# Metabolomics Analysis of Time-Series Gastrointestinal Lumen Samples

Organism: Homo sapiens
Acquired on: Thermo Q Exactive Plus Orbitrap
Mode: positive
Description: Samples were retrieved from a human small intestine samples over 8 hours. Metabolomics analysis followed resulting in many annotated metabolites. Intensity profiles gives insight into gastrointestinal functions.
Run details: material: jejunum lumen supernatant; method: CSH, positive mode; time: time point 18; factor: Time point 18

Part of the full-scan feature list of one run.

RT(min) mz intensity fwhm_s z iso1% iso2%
0.05 198.1774 2.5e5 9 - - -
0.06 213.2275 9.9e4 3 - - -
0.07 214.9579 1.1e5 5 - - -
0.09 135.1021 5.5e5 2 - - -
0.11 196.1187 1.0e5 4 - - -
0.12 139.1235 5.3e5 5 - - -
0.16 135.1021 5.4e5 7 - - -
0.21 141.1392 1.4e5 16 - - -
0.22 139.1235 5.3e5 5 - - -
0.22 214.0304 3.1e5 5 - - -
0.23 214.1164 1.4e5 4 - - -
0.23 213.2287 1.2e5 4 - - -
0.23 214.9573 1.2e5 5 - - -
0.24 198.1774 2.3e5 8 - - -
0.26 135.1021 5.5e5 3 - - -
0.26 141.9591 9.3e4 10 - - -
0.27 214.0367 2.8e5 4 1 9 -
0.30 125.9867 2.3e5 7 - - -
0.33 135.1021 5.4e5 4 - - -
0.33 214.0644 1.0e5 7 - - -
0.34 197.1682 9.1e4 22 - - -
0.34 214.0316 4.7e5 6 - - -
0.36 196.2192 9.5e4 10 - - -
0.38 225.2100 5.6e5 2 - - -
0.38 236.1684 4.7e5 2 - - -
0.38 416.2143 4.2e5 1 - - -
0.38 436.3435 2.1e5 3 - - -
0.38 372.1869 1.9e5 2 - - -
0.38 296.2596 1.7e5 5 - - -
0.38 227.2074 1.5e5 2 - - -
0.39 331.1875 6.5e5 2 - - -
0.39 163.0607 6.5e5 2 - - -
0.39 464.2846 5.7e5 2 1 27 -
0.39 480.2797 4.7e5 2 - - -
0.39 517.3325 4.6e5 2 - - -
0.39 138.0555 4.3e5 2 - - -
0.39 145.0501 3.7e5 2 - - -
0.39 391.2199 3.4e5 1 - - -
0.39 462.2685 3.1e5 2 - - -
0.39 154.1232 2.4e5 2 - - -
